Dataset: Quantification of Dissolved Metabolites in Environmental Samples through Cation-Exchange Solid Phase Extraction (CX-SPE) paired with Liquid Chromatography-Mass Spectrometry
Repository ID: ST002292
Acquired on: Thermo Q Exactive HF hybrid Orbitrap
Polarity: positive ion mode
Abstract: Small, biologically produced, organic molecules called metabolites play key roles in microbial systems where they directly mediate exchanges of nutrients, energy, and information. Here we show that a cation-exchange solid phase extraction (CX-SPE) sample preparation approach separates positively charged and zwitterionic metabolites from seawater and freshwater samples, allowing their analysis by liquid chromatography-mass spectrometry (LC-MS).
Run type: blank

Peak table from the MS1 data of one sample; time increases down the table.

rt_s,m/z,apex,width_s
210,149.060,1.8e4,13
211,479.118,1.1e5,15
211,93.034,2.8e4,389
211,505.121,2.5e4,35
211,152.070,2.4e4,6
211,355.102,2.3e4,8
211,370.186,2.1e4,15
211,506.206,1.7e4,7
211,403.234,1.5e4,10
212,94.046,2.5e4,21
212,227.190,1.8e4,8
213,106.053,9.0e4,453
213,125.079,4.3e4,15
213,411.261,2.3e4,42
214,170.100,9.7e4,24
214,108.056,1.9e4,17
214,251.223,1.6e4,20
215,354.939,2.3e4,16
215,354.051,1.9e4,5
216,158.097,2.6e4,67
216,145.076,2.1e4,45
217,124.040,2.7e4,34
217,138.055,2.0e4,24
217,195.113,1.7e4,6
217,410.183,1.7e4,13
217,140.071,1.6e4,25
218,126.078,3.4e4,16
218,214.127,2.4e4,12
218,416.215,2.2e4,82
218,89.060,2.1e4,52
218,226.108,2.0e4,12
219,126.086,3.1e4,265
219,156.954,2.6e4,9
219,331.202,2.3e4,44
219,144.081,2.1e4,21
219,249.124,2.1e4,25
219,421.234,1.7e4,10
220,154.080,9.4e4,14
221,166.086,2.4e4,148
221,461.139,2.1e4,11
221,134.097,2.0e4,8
221,289.176,1.8e4,14
221,105.070,1.6e4,9
222,226.129,7.5e4,11
222,708.512,2.3e4,41
222,136.076,2.2e4,156
222,141.102,1.9e4,9
222,231.084,1.9e4,8
222,318.170,1.8e4,21
222,169.097,1.7e4,8
222,152.071,1.5e4,11
222,102.055,1.5e4,8
223,213.094,1.1e5,11
223,368.042,3.2e4,8
223,354.051,2.7e4,13
223,170.027,1.9e4,21
223,156.138,1.5e4,14
224,173.100,5.8e4,8
224,666.001,2.2e4,14
224,355.102,2.2e4,17
225,154.098,2.2e4,40
225,262.144,2.3e4,60
225,252.138,2.2e4,25
225,354.337,2.2e4,15
225,438.179,2.0e4,58
225,82.049,1.9e4,21
225,106.066,1.8e4,22
225,182.191,1.8e4,14
225,174.107,1.7e4,5
225,137.071,1.7e4,12
225,178.986,1.6e4,16
226,61.049,2.2e4,38
226,194.129,2.1e4,128
226,85.040,1.9e4,5
226,126.055,1.8e4,8
227,153.102,2.2e4,64
227,154.086,2.0e4,78
227,140.986,2.0e4,8
227,211.294,1.9e4,16
228,421.049,1.9e4,9
228,119.086,1.8e4,20
229,209.154,2.9e4,238
229,175.098,2.2e4,50
229,140.959,2.2e4,19
229,86.097,2.1e4,42
229,220.170,1.9e4,19
229,439.211,1.8e4,15
229,467.147,1.7e4,6
229,140.144,1.7e4,14
230,212.258,2.2e4,9
230,204.125,1.7e4,10
230,319.055,1.6e4,10
231,399.347,2.3e4,31
231,245.096,2.1e4,66
231,310.311,2.0e4,8
231,180.113,1.8e4,8
231,101.108,1.6e4,9
231,352.047,1.5e4,6
231,316.322,1.5e4,8
232,410.183,1.7e4,9
